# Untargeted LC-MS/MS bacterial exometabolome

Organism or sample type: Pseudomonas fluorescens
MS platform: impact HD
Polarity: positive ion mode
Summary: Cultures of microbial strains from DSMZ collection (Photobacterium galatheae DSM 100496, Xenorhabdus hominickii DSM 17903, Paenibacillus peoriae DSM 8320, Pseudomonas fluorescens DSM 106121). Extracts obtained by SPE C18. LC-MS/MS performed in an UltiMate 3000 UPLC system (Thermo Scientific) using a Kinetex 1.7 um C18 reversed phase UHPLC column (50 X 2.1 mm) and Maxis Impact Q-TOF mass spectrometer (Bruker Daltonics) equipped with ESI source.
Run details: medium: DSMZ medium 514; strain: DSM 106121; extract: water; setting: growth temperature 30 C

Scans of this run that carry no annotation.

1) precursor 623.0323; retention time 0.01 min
#mz,norm. int.
289.9253,6
291.9207,4
331.9396,8
351.9464,8
353.9410,4
393.9609,16
413.9670,13
415.9633,11
455.9802,18
457.9765,5
475.9873,18
477.9830,32
540.0028,84
541.0048,10
558.0133,32
623.0311,100

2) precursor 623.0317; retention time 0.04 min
#mz,norm. int.
289.9240,5
331.9391,10
351.9458,7
353.9432,5
393.9601,16
413.9680,12
415.9633,12
455.9800,15
457.9744,6
475.9868,17
477.9823,30
540.0029,84
541.0067,8
558.0130,28
559.0189,4
623.0319,100

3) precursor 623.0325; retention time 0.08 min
#mz,norm. int.
287.9287,4
289.9253,5
331.9390,8
351.9453,8
353.9423,4
393.9602,19
413.9677,12
415.9636,12
455.9805,17
457.9776,6
475.9883,19
477.9826,32
540.0029,84
541.0053,8
558.0137,30
559.0179,4
623.0321,100

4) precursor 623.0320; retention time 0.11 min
#mz,norm. int.
289.9239,4
331.9389,9
351.9468,8
393.9604,19
395.9541,4
413.9676,15
415.9626,12
455.9806,19
457.9761,6
475.9866,21
477.9827,33
540.0026,88
541.0061,9
558.0136,34
623.0316,100

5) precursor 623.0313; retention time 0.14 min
#mz,norm. int.
289.9246,4
291.9199,4
331.9393,9
351.9468,7
393.9585,18
413.9669,12
415.9629,11
455.9801,17
457.9761,4
475.9869,19
477.9828,36
540.0022,86
541.0049,11
558.0137,31
623.0322,100

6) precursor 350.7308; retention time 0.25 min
#mz,norm. int.
80.8985,100
82.8963,30
112.8538,6
138.8677,7
140.0323,19
177.0323,12
233.0641,6
234.8027,6
236.9632,8
255.9520,12
291.1272,9
333.1532,4

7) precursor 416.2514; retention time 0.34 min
#mz,norm. int.
86.0485,7
172.0503,8
190.0638,7
208.0769,5
257.1499,4
258.1356,4
275.1622,20
276.1640,5
285.1475,32
286.1442,10
287.1435,5
303.1599,100
304.1624,28
305.1590,17
321.1721,33
322.1741,9
323.1699,5

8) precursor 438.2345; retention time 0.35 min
#mz,norm. int.
176.0347,56
307.1327,9
325.1439,100
326.1458,23
327.1422,13
365.1313,7
436.1724,12

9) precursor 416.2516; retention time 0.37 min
#mz,norm. int.
70.0133,4
86.0486,8
127.0472,10
155.0466,8
172.0501,11
190.0630,8
208.0773,7
257.1504,6
258.1347,5
275.1619,22
276.1631,4
285.1476,35
286.1428,10
287.1414,6
303.1598,100
304.1623,29
305.1584,14
321.1727,33
322.1731,10
323.1706,6

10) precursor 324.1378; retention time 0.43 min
#mz,norm. int.
86.0484,9
102.0081,8
110.0312,5
115.0458,3
127.0460,9
129.0625,5
130.0118,4
136.0383,17
141.0297,5
154.0149,4
155.0463,5
173.0633,4
211.0428,48
212.0459,5
221.0240,7
221.0643,4
227.0337,7
240.0672,4
249.0973,10
261.0043,9
264.0536,3
267.1134,10
268.0912,3
268.1194,4
285.0745,4
306.1256,4
311.1100,4
324.1384,100

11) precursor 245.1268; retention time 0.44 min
#mz,norm. int.
67.9967,5
72.0289,10
83.9957,28
84.0311,8
86.0119,21
86.0487,22
100.9630,31
101.9642,11
110.9620,7
118.9780,100
119.9803,17
120.9776,12
125.0299,6
129.0653,10
132.0270,88
136.9923,87
137.9934,11
138.9902,12
141.9994,18
142.9832,16
143.0823,6
156.0657,8
160.0132,10
160.9976,16
161.9996,6
179.0105,29
181.0081,5
184.0668,10

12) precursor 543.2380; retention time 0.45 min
#mz,norm. int.
70.0131,7
86.0127,5
127.0470,15
141.0292,5
143.0446,8
155.0473,25
159.0441,7
171.0444,28
187.0428,6
187.0782,100
188.0816,9
189.0579,9
227.0784,6
244.1068,38
245.0932,6
268.1104,5
302.1170,5
324.1373,4
339.1535,5
357.1639,82
358.1676,16
373.1601,6
397.1604,4
415.1759,6
543.2358,9

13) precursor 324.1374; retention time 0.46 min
#mz,norm. int.
83.9954,6
84.0332,6
86.0128,6
110.0270,5
120.0404,28
127.0491,6
129.0637,6
136.0385,10
147.0789,4
154.0123,10
156.0417,5
166.0553,13
178.9708,5
194.0186,8
195.0247,6
211.0428,32
221.0253,5
222.0199,26
226.0164,7
240.0322,29
248.0534,7
250.0960,5
266.0689,6
267.1118,6
273.0945,7
306.1290,6
307.1238,4
324.1383,100

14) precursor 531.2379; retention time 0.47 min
#mz,norm. int.
70.0125,9
120.0402,7
127.0475,20
129.0635,52
141.0278,10
155.0472,29
159.0433,20
166.0548,7
187.0414,20
187.0784,100
188.0824,10
189.0568,15
222.0207,6
226.0934,14
240.0311,15
244.1071,50
270.0887,6
302.1538,8
313.1328,9
327.1162,10
331.1467,13
345.1265,7
345.1628,12
369.1022,16
387.1113,9
444.2381,15
462.1864,10
531.2407,8

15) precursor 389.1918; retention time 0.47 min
#mz,norm. int.
84.0321,6
86.0125,52
86.0478,12
106.0055,6
116.0288,9
120.0405,34
127.0488,5
129.0633,11
143.0455,32
145.0256,7
148.9888,7
163.0375,9
166.0537,22
171.0446,44
181.0695,7
187.0787,5
189.0582,7
199.1174,4
209.0640,8
215.1124,5
224.0550,4
227.0781,14
258.0874,16
276.0994,100
277.1031,9
389.1904,7

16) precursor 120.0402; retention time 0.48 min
#mz,norm. int.
76.9874,12
80.9833,6
91.0072,52
92.0120,4
93.0219,6
95.0023,7
102.0019,7
103.0101,100
104.0133,5
105.0015,34
106.0085,5
118.0245,8
120.0398,25

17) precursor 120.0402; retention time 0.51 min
#mz,norm. int.
76.9886,9
77.9941,7
80.9848,5
91.0069,41
92.0107,7
93.0132,5
95.0023,15
102.0032,8
103.0095,100
104.0089,6
104.9995,7
106.0047,6
118.0238,13
120.0386,21

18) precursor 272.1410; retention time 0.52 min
#mz,norm. int.
70.0128,100
116.0285,4
127.0476,88
128.0305,4
128.0515,7
155.0474,27
169.1030,5
215.1137,50
216.1158,9

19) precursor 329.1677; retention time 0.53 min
#mz,norm. int.
70.0131,18
104.9897,4
120.0402,100
121.0426,5
127.0475,61
131.0108,5
132.0425,5
149.0244,20
155.0473,45
156.0498,5
166.0537,52
169.1021,12
264.1030,7
292.1011,4

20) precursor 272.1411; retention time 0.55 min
#mz,norm. int.
70.0128,100
71.0168,6
116.0296,5
127.0475,90
128.0318,5
128.0507,6
129.0658,5
140.0348,4
155.0474,28
169.1031,7
173.0604,4
215.1136,61
216.1164,9
255.1117,5

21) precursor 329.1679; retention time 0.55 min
#mz,norm. int.
70.0127,22
103.0102,4
104.9905,6
120.0404,100
121.0435,6
127.0474,76
128.0507,5
132.0427,5
149.0239,28
155.0474,50
156.0497,6
166.0537,50
169.1014,14
175.0846,5
264.1041,6
272.1417,4

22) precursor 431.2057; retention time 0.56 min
#mz,norm. int.
70.0130,6
83.9963,5
86.0120,37
86.0483,10
102.0101,9
127.0460,6
129.0629,9
130.0097,8
141.0298,8
142.0135,6
143.0449,23
147.0429,4
148.0246,10
155.0474,5
159.0434,11
169.0278,4
171.0448,36
175.0793,5
187.0415,10
189.0576,7
199.1176,5
205.0555,27
227.1146,5
240.0307,4
318.1139,100
319.1157,17
332.1317,5
431.2045,9

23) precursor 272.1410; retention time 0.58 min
#mz,norm. int.
70.0129,100
71.0170,7
116.0298,9
120.0419,7
127.0475,82
128.0491,6
155.0475,26
169.1018,5
173.0616,6
215.1134,53
216.1152,8
258.1346,4

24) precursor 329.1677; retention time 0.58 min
#mz,norm. int.
70.0127,26
104.9894,12
120.0399,100
121.0422,4
127.0476,74
128.0494,4
131.0108,6
132.0421,10
149.0241,37
155.0473,58
156.0478,5
166.0537,53
169.1013,12
173.0602,6
215.1136,4
264.1030,9
292.1002,5

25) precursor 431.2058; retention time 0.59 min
#mz,norm. int.
70.0124,4
86.0119,30
86.0479,12
102.0102,7
127.0479,4
130.0114,7
141.0288,7
143.0449,29
148.0253,8
159.0437,11
171.0444,30
175.0760,5
187.0434,11
205.0549,24
227.1145,7
300.1029,5
318.1145,100
319.1165,15
431.2047,8

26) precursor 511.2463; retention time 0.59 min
#mz,norm. int.
70.0123,10
86.0111,10
120.0411,11
127.0469,100
128.0505,19
136.0378,8
143.0438,7
155.0471,99
156.0490,9
166.0525,10
171.0437,17
187.0781,60
188.0845,7
189.0592,16
201.0958,13
228.0732,8
229.0942,7
244.1073,17
250.0953,13
268.1091,29
325.1355,24
357.1633,54
358.1614,11
422.1942,7
454.2204,34
455.2218,10
508.1958,8
511.2478,44

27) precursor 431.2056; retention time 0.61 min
#mz,norm. int.
70.0132,4
86.0119,29
86.0485,9
102.0109,5
127.0475,4
130.0113,4
141.0293,8
143.0457,19
143.0819,5
148.0257,6
159.0438,11
171.0445,33
175.0854,4
187.0422,9
199.1154,5
205.0550,20
227.1139,5
300.1004,4
318.1143,100
319.1166,16
329.1792,6
431.2061,8

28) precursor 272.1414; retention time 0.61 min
#mz,norm. int.
70.0133,100
72.0302,7
83.9959,8
95.0183,5
110.0308,7
116.0296,5
120.0394,5
127.0476,79
128.0326,10
128.0513,5
129.0641,7
140.0326,7
155.0472,19
169.0984,5
173.0599,5
175.0838,5
197.1003,6
215.1124,63
216.1136,7

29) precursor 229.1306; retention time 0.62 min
#mz,norm. int.
67.9963,4
70.0128,83
71.0163,9
83.9961,37
84.0324,10
98.0146,5
104.9904,5
116.0284,6
125.0312,43
138.9907,7
153.0685,15
181.0673,100
182.0708,12
209.0662,10

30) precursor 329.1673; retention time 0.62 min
#mz,norm. int.
70.0128,35
83.9953,4
84.0319,8
104.9900,33
110.0300,11
120.0400,17
127.0467,100
128.0500,8
129.0612,6
132.0415,11
140.0385,5
149.0239,95
155.0474,68
156.0480,7
166.0553,5
168.0339,5
169.1024,26
173.0621,5
175.0903,5
215.1136,10
225.0976,6
226.1018,5
245.0688,5
264.1017,15
272.1408,7
289.0536,5
292.1026,9
310.1133,7

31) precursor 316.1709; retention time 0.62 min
#mz,norm. int.
70.0133,27
74.0088,6
84.0329,5
86.0480,24
104.9903,10
127.0458,6
129.0633,6
141.0650,4
143.0815,39
147.0402,7
149.0240,25
153.0671,12
155.0475,5
156.0686,10
169.1017,9
171.0811,20
199.0793,5
201.0954,13
203.0759,5
215.1139,100
216.1163,12

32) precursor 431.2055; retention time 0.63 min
#mz,norm. int.
86.0119,33
86.0483,7
102.0107,5
130.0111,5
141.0307,5
143.0450,25
148.0250,10
159.0427,9
171.0452,39
187.0425,8
199.1162,6
205.0547,21
227.1151,4
300.1031,5
318.1142,100
319.1183,13
431.2050,6

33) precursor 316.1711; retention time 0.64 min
#mz,norm. int.
70.0126,37
71.0154,5
74.0102,9
83.9957,4
86.0484,23
104.9897,8
110.0280,5
141.0655,5
143.0819,34
149.0235,18
150.0294,5
153.0676,7
155.0856,4
156.0677,23
171.0810,21
181.0652,4
199.0784,5
201.0956,34
215.1138,100
216.1163,7

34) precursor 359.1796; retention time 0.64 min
#mz,norm. int.
70.0129,5
86.0122,37
86.0480,19
104.9899,5
130.0115,7
143.0816,29
147.0404,8
189.0584,100
190.0605,6
244.1067,12

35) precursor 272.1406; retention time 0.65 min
#mz,norm. int.
70.0126,100
83.9958,11
86.0492,9
98.9321,9
99.0451,4
110.0272,8
113.0303,5
116.0289,8
127.0478,74
128.0304,6
130.0110,10
130.0484,5
132.0656,7
132.9218,7
140.0307,5
143.0494,5
150.9341,8
155.0476,27
169.0201,4
170.0881,4
173.0608,5
181.0661,5
187.0784,4
199.0795,4
209.1065,4
215.1135,46
255.1109,6

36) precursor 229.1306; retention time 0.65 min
#mz,norm. int.
70.0135,61
83.9965,54
86.0487,6
104.9911,4
110.0292,5
115.0455,4
125.0313,38
126.0331,6
153.0695,14
181.0676,100
182.0713,11
209.0626,9

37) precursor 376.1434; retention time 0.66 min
#mz,norm. int.
70.0127,32
83.9958,24
84.0316,5
86.0135,6
86.0486,24
102.0109,17
104.0109,5
129.0630,9
130.0105,7
132.9941,13
141.0276,5
141.0690,7
142.0512,6
143.0443,6
150.0236,26
156.0686,9
181.0280,5
181.0672,100
182.0706,10
183.0827,6
187.0785,6
189.0578,9
199.0795,11
201.0958,47
209.0673,35
210.0648,6
247.0881,44
248.0886,6

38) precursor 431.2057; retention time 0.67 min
#mz,norm. int.
86.0120,37
86.0482,7
143.0454,25
148.0250,8
171.0450,33
187.0416,5
189.0581,4
199.1161,6
205.0547,23
227.1148,6
318.1141,100
319.1171,15
431.2054,9

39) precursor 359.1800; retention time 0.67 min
#mz,norm. int.
86.0122,39
86.0481,13
130.0114,8
143.0818,25
147.0401,15
163.0414,6
189.0579,100
190.0614,10
244.1063,20

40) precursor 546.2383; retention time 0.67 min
#mz,norm. int.
70.0126,9
127.0469,5
148.0250,4
157.0638,23
171.0447,6
185.0629,25
187.0784,32
189.0570,4
217.0604,4
235.0692,36
236.0707,5
242.0936,6
314.1192,6
332.1309,100
333.1342,12
432.1621,6

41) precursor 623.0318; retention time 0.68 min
#mz,norm. int.
127.0471,5
155.0466,4
289.9239,5
291.9198,4
331.9395,8
351.9458,5
353.9438,5
393.9592,17
413.9686,11
415.9637,10
455.9825,16
457.9797,4
475.9876,17
477.9837,37
540.0024,83
541.0048,10
558.0132,33
623.0317,100

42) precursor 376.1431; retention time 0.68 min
#mz,norm. int.
70.0130,32
83.9959,20
86.0481,13
102.0099,15
104.0080,12
127.0461,5
129.0269,5
129.0632,6
132.9941,6
136.0246,5
143.0815,8
148.0237,8
150.0230,25
152.0196,5
156.0700,4
181.0306,4
181.0669,100
182.0711,8
183.0822,4
187.0813,4
189.0572,8
199.0798,14
201.0947,17
209.0659,35
216.0962,4
247.0895,52
248.0891,5
340.1184,5

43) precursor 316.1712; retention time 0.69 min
#mz,norm. int.
70.0127,30
74.0082,8
83.9957,10
84.0328,10
86.0149,5
86.0490,64
87.9918,9
90.0092,5
104.9904,17
110.0273,10
127.0459,7
128.0308,5
129.0631,14
141.0665,17
143.0823,28
149.0241,59
153.0669,8
155.0430,5
156.0673,32
169.1042,8
171.0807,21
178.9999,9
183.0826,13
199.0841,8
201.0963,70
203.0753,10
215.1136,100
216.1165,12

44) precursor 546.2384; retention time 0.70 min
#mz,norm. int.
70.0127,15
148.0248,7
157.0636,27
167.0500,5
171.0460,7
185.0622,33
186.0667,4
187.0789,30
191.0372,4
217.0561,5
235.0685,45
242.0900,6
314.1190,5
332.1305,100
333.1339,17
432.1678,8

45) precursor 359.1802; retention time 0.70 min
#mz,norm. int.
70.0127,4
86.0119,34
86.0485,18
104.9897,6
130.0108,11
143.0818,29
147.0410,26
163.0423,8
189.0581,100
190.0602,7
227.0788,7
244.1077,33

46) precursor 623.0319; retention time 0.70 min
#mz,norm. int.
331.9397,6
351.9457,5
353.9439,4
393.9597,13
413.9680,10
415.9633,11
455.9814,13
457.9756,4
475.9869,17
477.9839,27
540.0031,75
541.0055,8
558.0141,25
623.0320,100

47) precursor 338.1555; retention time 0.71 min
#mz,norm. int.
70.0136,9
83.9956,31
86.0123,17
86.0482,10
102.0107,30
112.0448,17
120.0399,34
121.0421,5
127.0477,9
130.0107,37
148.0253,29
155.0476,5
157.0741,12
189.0578,100
190.0634,10
199.0804,11
227.0784,10
233.1048,5
241.0591,13
241.1067,37
242.1108,7
258.1344,43
259.0712,5
269.1025,14
279.1149,5
285.1456,6
286.1329,90
287.1357,12

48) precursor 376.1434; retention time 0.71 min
#mz,norm. int.
70.0130,47
83.9961,23
84.0319,6
86.0109,9
86.0493,12
102.0119,11
104.0084,6
129.0638,9
130.0111,7
132.0627,7
132.9935,13
141.0648,5
143.0465,8
143.0810,8
149.0250,6
150.0236,30
156.0681,5
171.0452,5
181.0670,100
182.0703,11
183.0814,6
187.0426,5
187.0809,5
199.0796,7
201.0949,18
209.0667,45
210.0684,6
247.0916,47

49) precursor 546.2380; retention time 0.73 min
#mz,norm. int.
70.0129,14
148.0242,5
157.0636,26
171.0448,7
185.0631,37
187.0786,39
191.0380,6
235.0692,45
242.0928,8
314.1192,6
332.1314,100
333.1351,17
357.1291,6
432.1650,10

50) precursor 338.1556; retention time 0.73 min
#mz,norm. int.
70.0128,11
83.9958,51
86.0125,12
86.0486,14
102.0105,39
112.0452,26
120.0402,35
127.0464,6
130.0115,54
140.0454,7
148.0248,46
155.0479,5
157.0750,19
189.0584,100
190.0620,8
199.0804,15
226.0924,7
227.0804,10
241.0593,22
241.1071,49
242.1087,7
258.1354,58
259.0703,9
259.1378,9
269.1050,16
285.1503,7
286.1329,99
287.1326,18

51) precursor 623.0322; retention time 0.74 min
#mz,norm. int.
289.9255,5
331.9390,8
351.9469,6
353.9438,4
393.9594,14
413.9668,10
415.9624,10
455.9818,15
457.9739,4
475.9882,18
477.9833,30
540.0026,84
541.0056,8
558.0130,27
623.0320,100
